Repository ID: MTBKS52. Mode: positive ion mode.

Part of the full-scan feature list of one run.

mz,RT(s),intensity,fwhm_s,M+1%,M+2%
169.978,552,1.9e1,13,-,-
110.517,552,7.1e0,3,-,-
404.205,552,2.4e1,2,-,-
184.979,552,1.7e1,4,-,-
419.229,553,4.1e1,4,-,-
101.067,553,8.6e0,9,-,-
141.000,553,8.1e0,6,-,-
434.234,553,8.1e0,4,-,-
275.882,554,9.1e0,4,-,-
111.518,555,1.5e1,13,-,-
171.988,555,9.2e0,3,-,-
186.954,556,5.3e1,4,-,-
117.953,556,1.4e1,5,-,-
101.004,556,7.1e0,5,-,-
241.881,557,2.0e1,7,-,-
113.011,557,7.1e0,3,-,-
158.000,557,1.6e1,32,-,-
102.008,557,7.1e0,7,-,-
102.029,558,7.1e0,4,-,-
184.985,558,1.7e1,6,-,-
111.514,559,1.9e1,8,-,-
142.964,559,1.1e1,6,-,-
186.956,559,5.8e1,6,-,-
115.961,559,2.5e1,5,-,-
114.968,560,1.4e1,6,-,-
144.980,560,8.1e0,4,-,-
130.006,561,1.0e1,4,-,-
126.962,562,1.3e1,4,-,-
171.987,562,1.3e1,10,-,-
112.514,563,1.2e1,7,-,-
100.505,565,2.4e1,6,-,-
143.956,565,1.7e1,2,-,-
139.986,565,3.0e1,17,-,-
111.981,565,3.0e1,20,-,-
159.962,566,1.4e1,5,-,-
169.976,567,1.7e1,9,-,-
156.968,567,1.4e1,4,-,-
112.517,568,7.1e0,5,-,-
115.963,568,2.5e1,10,-,-
153.974,568,1.2e1,5,-,-
101.069,568,1.0e1,10,-,-
316.288,569,8.1e0,5,-,-
143.958,570,1.7e1,6,-,-
117.954,570,8.8e0,10,-,-
113.016,571,1.3e1,9,-,-
102.035,571,7.1e0,5,-,-
139.989,571,2.7e1,7,-,-
199.981,571,1.3e1,7,-,-
114.969,571,1.0e1,4,-,-
100.010,571,1.0e1,8,-,-
258.883,572,1.6e1,3,-,-
112.959,572,1.6e1,5,-,-
157.083,572,1.0e1,10,-,-
130.009,572,8.1e0,5,-,-
112.510,573,8.1e0,5,-,-
112.955,574,1.6e1,5,-,-
159.967,574,2.0e1,7,-,-
169.973,575,2.0e1,9,-,-
186.960,576,5.8e1,5,-,-
117.928,576,9.1e0,8,-,-
100.006,577,9.1e0,3,-,-
114.068,577,8.1e0,3,-,-
184.982,579,2.3e1,5,-,-
186.955,579,5.4e1,4,-,-
241.882,580,2.2e1,6,-,-
130.008,580,8.5e0,9,-,-
130.962,581,4.6e1,5,-,-
140.997,581,1.1e1,7,-,-
282.910,581,8.7e0,4,-,-
110.017,581,3.7e1,17,-,-
145.927,581,1.8e1,7,-,-
186.952,582,4.6e1,3,11,-
303.882,583,1.2e1,6,-,-
156.972,584,1.3e1,6,-,-
113.011,584,1.1e1,5,-,-
112.515,584,8.1e0,6,-,-
186.956,586,5.7e1,17,-,-
141.960,587,5.8e1,16,-,-
140.997,587,1.0e1,4,-,-
110.518,587,7.1e0,3,-,-
115.967,588,1.9e1,5,-,-
258.879,588,1.7e1,5,-,-
147.962,589,7.1e0,2,-,-
172.970,589,8.1e0,5,-,-
101.004,590,7.1e0,4,-,-
112.963,591,1.1e1,5,-,-
157.997,591,1.5e1,4,-,-
154.982,592,1.6e1,4,-,-
169.976,592,1.7e1,5,-,-
126.955,593,1.3e1,3,-,-
111.519,594,2.2e1,13,-,-
117.929,594,1.0e1,4,-,-
117.959,594,8.1e0,4,-,-
110.013,594,2.4e1,6,-,-
110.016,595,3.8e1,37,-,-
115.964,595,2.2e1,15,-,-
141.962,596,5.7e1,7,-,-
143.960,596,2.4e1,4,-,-
275.883,596,8.1e0,5,-,-
111.984,596,2.0e1,8,-,-
140.994,596,1.5e1,7,-,-
158.001,597,1.3e1,3,-,-
101.066,597,1.0e1,5,-,-
159.960,597,1.4e1,12,-,-
112.515,598,1.2e1,11,-,-
156.959,599,9.1e0,10,-,-
153.984,600,7.6e0,7,-,-
139.987,601,3.4e1,23,-,-
157.998,601,1.6e1,5,-,-
415.204,602,4.5e1,3,-,-
258.879,602,1.4e1,4,-,-
157.080,602,1.2e1,6,-,-
446.254,602,3.4e1,5,-,-
100.507,602,3.3e1,84,-,-
182.961,602,1.5e1,3,-,-
461.281,602,9.8e0,6,-,-
102.009,602,7.1e0,6,-,-
145.921,603,8.6e0,5,-,-
159.962,604,1.2e1,3,-,-
141.958,604,5.6e1,12,-,-
143.065,604,1.2e1,4,-,-
117.954,606,9.0e0,7,-,-
113.013,607,1.6e1,5,-,-
100.014,607,1.1e1,3,-,-
101.068,608,9.3e0,8,-,-
236.932,608,8.1e0,5,-,-
337.237,608,5.3e1,4,-,-
102.028,608,8.1e0,5,-,-
437.194,609,1.0e1,6,-,-
182.974,611,1.7e1,4,-,-
143.957,611,1.9e1,4,-,-
140.996,612,1.1e1,4,-,-
111.982,612,2.2e1,9,-,-
111.519,613,2.2e1,5,-,-
114.966,613,1.0e1,4,-,-
337.232,614,6.0e1,10,-,-
165.984,614,9.1e0,5,-,-
113.015,615,1.3e1,6,-,-
101.071,615,9.1e0,4,-,-
113.962,615,6.1e1,8,-,-
154.985,615,1.7e1,6,-,-
186.954,616,4.7e1,5,-,-
353.265,616,4.5e1,8,25,-
700.364,616,2.0e1,2,-,-
100.010,616,1.1e1,3,-,-
730.279,617,2.0e1,4,55,-
169.978,617,1.5e1,4,-,-
158.000,617,1.6e1,6,-,-
337.239,618,4.3e1,4,-,-
367.139,618,1.8e1,5,-,-
182.987,618,9.5e0,4,-,-
115.963,618,2.7e1,22,-,-
159.964,618,1.7e1,5,-,-
303.883,619,1.0e1,6,-,-
113.015,620,1.2e1,6,-,-
695.401,620,8.1e0,5,-,-
141.953,621,3.5e1,2,-,-
241.881,621,2.7e1,6,-,-
111.517,621,2.4e1,11,-,-
390.319,621,2.0e1,6,-,-
381.256,621,5.9e1,7,-,-
143.959,621,2.5e1,7,-,-
112.516,621,1.5e1,13,-,-
368.144,622,9.1e0,4,-,-
184.980,622,2.5e1,4,-,-
381.263,623,4.5e1,6,-,-
102.031,623,7.1e0,6,-,-
126.963,624,1.0e1,8,-,-
159.960,625,1.5e1,3,-,-
157.085,625,1.4e1,5,-,-
153.979,625,8.1e0,4,-,-
659.363,625,7.1e0,4,-,-
111.981,626,2.4e1,5,-,-
519.313,626,3.8e1,3,-,-
100.507,627,3.2e1,12,-,-
140.990,627,1.3e1,8,-,-
258.886,627,1.7e1,5,-,-
171.993,628,1.1e1,5,-,-
114.973,628,8.1e0,5,-,-
519.324,628,4.3e1,8,-,-
139.988,629,3.3e1,12,-,-
126.959,629,9.1e0,5,-,-
101.072,629,8.1e0,4,-,-
143.957,630,2.6e1,3,-,-
117.958,630,1.1e1,5,-,-
112.516,630,1.5e1,13,-,-
115.963,631,2.8e1,10,-,-
157.084,631,1.4e1,13,-,-
184.983,631,2.2e1,12,-,-
114.972,632,1.4e1,3,-,-
733.284,633,1.2e1,2,-,-
354.277,633,5.8e1,3,-,-
695.401,633,4.2e1,3,-,-
519.313,633,2.6e1,3,-,-
705.287,633,9.1e0,3,-,-
731.274,634,5.7e1,6,-,-
367.138,634,4.2e1,4,-,-
366.146,634,1.5e1,7,-,-
696.393,634,1.3e1,4,-,-
111.520,635,1.9e1,6,-,-
368.149,635,1.6e1,3,-,-
468.310,635,1.1e1,3,-,-
358.150,635,8.1e0,5,-,-
497.304,635,1.6e1,5,-,-
243.876,635,9.1e0,7,-,-
659.348,636,1.5e1,7,-,-
101.067,636,1.2e1,3,-,-
262.217,636,9.1e0,8,-,-
677.362,636,9.0e0,5,-,-
101.502,636,9.1e0,9,-,-
367.145,637,2.2e1,3,-,-
187.960,637,9.1e0,4,-,-
141.962,638,5.1e1,4,-,-
100.007,638,1.3e1,7,-,-
732.306,639,1.2e1,6,-,-
695.403,639,2.0e1,8,-,-
111.980,640,2.0e1,8,-,-
366.140,640,1.0e1,5,-,-
139.984,641,3.5e1,9,-,-
112.954,641,1.3e1,3,-,-
169.975,641,1.2e1,4,-,-
452.226,642,1.9e1,7,-,-
368.140,642,1.0e1,5,-,-
117.958,642,1.5e1,4,-,-
700.355,643,3.4e1,6,-,-
101.070,644,1.3e1,3,-,-
111.517,645,2.6e1,12,-,-
143.960,646,3.2e1,9,-,-
241.885,646,3.0e1,9,-,-
113.014,646,1.9e1,22,-,-
112.514,646,1.6e1,5,-,-
157.080,646,1.3e1,5,-,-
145.929,647,1.1e1,5,-,-
145.954,647,1.6e1,4,-,-
186.957,649,5.6e1,10,-,-
141.957,649,5.3e1,18,-,-
128.950,649,4.9e1,30,-,-
452.213,649,1.1e1,4,-,-
153.982,649,9.1e0,4,-,-
130.965,650,3.6e1,21,-,-
540.302,650,1.2e1,4,-,-
115.963,651,2.5e1,7,16,-
157.082,652,1.3e1,7,-,-
117.959,652,1.2e1,5,-,-
112.513,652,1.0e1,4,-,-
130.969,653,3.6e1,4,-,-
241.878,653,2.8e1,6,-,-
112.961,653,1.4e1,4,-,-
171.996,653,9.1e0,3,-,-
139.984,654,4.1e1,4,-,-
101.070,654,9.8e0,7,-,-
184.987,655,3.0e1,7,-,-
113.963,656,6.1e1,79,-,-
139.988,656,3.0e1,5,-,-
169.980,656,1.3e1,7,-,-
577.275,656,3.8e1,7,-,-
141.959,657,5.6e1,7,-,-
101.504,657,8.1e0,5,-,-
130.963,658,3.2e1,4,-,-
111.979,658,1.8e1,12,-,-
114.971,659,1.7e1,4,-,-
140.958,659,1.0e1,5,-,-
169.973,660,1.0e1,4,-,-
143.957,660,3.2e1,12,-,-
154.982,660,2.1e1,10,-,-
139.988,661,3.6e1,2,-,-
130.966,661,3.3e1,3,-,-
140.994,661,2.0e1,8,-,-
278.217,661,1.8e1,7,-,-
158.004,662,1.2e1,4,-,-
128.949,662,4.1e1,6,-,-
117.957,662,1.5e1,4,-,-
142.988,662,1.3e1,3,-,-
186.959,664,5.4e1,9,-,-
333.240,665,5.4e1,7,-,-
527.230,666,2.2e1,4,-,-
165.984,666,1.3e1,12,-,-
163.987,666,8.1e0,3,-,-
111.518,666,2.5e1,19,-,-
241.886,667,2.5e1,5,-,-
144.977,667,1.2e1,5,-,-
101.073,667,1.1e1,7,-,-
169.973,667,2.1e1,3,-,-
139.985,668,3.7e1,14,-,-
126.957,668,1.0e1,6,-,-
117.961,668,9.1e0,4,-,-
172.975,668,1.1e1,7,-,-
114.014,668,8.1e0,3,-,-
157.999,669,1.1e1,7,-,-
157.996,669,1.0e1,6,-,-
101.005,670,9.0e0,12,-,-
144.981,670,8.6e0,4,-,-
157.082,671,2.2e1,5,-,-
527.234,671,1.8e1,5,-,-
186.955,672,4.0e1,5,-,-
130.964,672,3.0e1,4,-,-
156.968,672,1.2e1,4,-,-
115.964,673,2.6e1,27,-,-
117.957,673,1.1e1,6,-,-
102.025,674,7.1e0,5,-,-
579.280,674,3.5e1,8,40,-
158.007,674,9.1e0,3,-,-
128.951,675,4.5e1,47,-,-
101.067,675,1.2e1,4,-,-
243.880,676,1.7e1,2,-,-
165.982,676,1.2e1,5,-,-
171.989,676,8.1e0,4,-,-
143.957,676,3.2e1,14,-,-
124.955,676,7.5e0,4,-,-
145.937,677,2.0e1,7,-,-
113.018,677,1.1e1,4,-,-
111.979,677,2.4e1,5,-,-
100.507,678,4.1e1,48,-,-
130.967,678,2.7e1,25,-,-
117.962,678,1.1e1,5,-,-
100.011,679,1.3e1,5,-,-
353.268,679,5.1e1,3,-,-
537.310,679,4.1e1,6,-,-
184.981,679,2.3e1,4,-,-
139.988,680,4.1e1,12,-,-
101.071,680,1.1e1,6,-,-
125.965,680,1.0e1,5,-,-
111.976,680,2.2e1,8,-,-
112.517,681,1.6e1,32,-,-
111.519,682,3.3e1,17,-,-
142.987,682,1.0e1,4,-,-
542.321,682,9.1e0,3,-,-
113.016,683,2.3e1,6,-,-
559.160,684,1.7e1,5,-,-
157.998,684,1.4e1,10,-,-
333.243,684,6.2e1,3,-,-
471.231,684,1.1e1,6,-,-
558.156,685,2.3e1,11,-,-
527.233,685,6.6e1,12,-,-
229.048,685,1.3e1,6,-,-
140.960,685,1.0e1,5,-,-
100.008,686,1.3e1,4,-,-
117.934,686,8.1e0,6,-,-
186.961,686,4.3e1,9,-,-
117.961,687,1.2e1,4,-,-
983.509,688,8.1e0,4,-,-
460.276,689,1.7e1,5,-,-
261.220,689,1.2e1,5,-,-
529.252,689,2.4e1,3,-,-
500.271,689,2.1e1,6,-,-
158.001,689,1.7e1,4,-,-
577.224,689,1.6e1,6,-,-
337.284,689,1.4e1,5,-,-
101.073,689,1.4e1,9,-,-
113.011,689,1.3e1,5,-,-
143.959,690,3.3e1,27,-,-
452.237,690,4.5e1,5,-,-
288.627,690,2.2e1,6,-,-
112.952,690,9.1e0,5,-,-
507.274,691,1.5e1,5,-,-
165.987,691,1.4e1,4,-,-
229.044,691,9.1e0,4,-,-
101.505,691,1.0e1,10,-,-
102.027,691,9.8e0,7,-,-
111.520,692,2.4e1,6,-,-
413.219,692,1.0e1,5,-,-
576.257,692,1.0e1,4,-,-
243.885,693,1.0e1,3,-,-
559.152,693,1.0e1,4,-,-
184.983,693,3.1e1,33,-,-
287.126,693,1.3e1,4,-,-
153.980,693,8.3e0,11,-,-
532.208,693,8.1e0,3,-,-
532.342,694,4.2e1,8,-,-
469.231,694,4.0e1,5,-,-
111.982,694,1.7e1,5,-,-
101.068,694,1.6e1,2,-,-
619.258,695,2.8e1,5,-,-
115.962,695,2.1e1,14,-,-
112.513,695,1.5e1,5,-,-
100.010,695,1.2e1,7,-,-
470.243,695,1.1e1,5,-,-
182.957,696,1.7e1,5,-,-
113.015,696,2.2e1,9,-,-
580.275,697,2.3e1,6,-,-
635.191,697,2.2e1,7,-,-
635.205,697,1.8e1,5,-,-
287.621,697,1.6e1,3,-,-
542.311,698,4.3e1,3,-,-
287.121,698,1.3e1,5,-,-
241.879,698,2.1e1,5,-,-
111.981,698,1.6e1,5,-,-
165.984,699,2.1e1,5,-,-
636.195,699,1.1e1,4,-,-
137.969,699,8.2e0,6,-,-
157.090,699,1.3e1,5,-,-
101.068,699,1.2e1,7,-,-
579.285,700,5.3e1,3,-,-
124.952,700,7.6e0,4,-,-
637.193,700,7.1e0,5,-,-
144.983,702,7.4e0,6,-,-
130.966,703,1.9e1,3,-,-
165.983,703,1.6e1,5,-,-
140.994,703,3.2e1,12,-,-
112.517,704,1.9e1,8,-,-
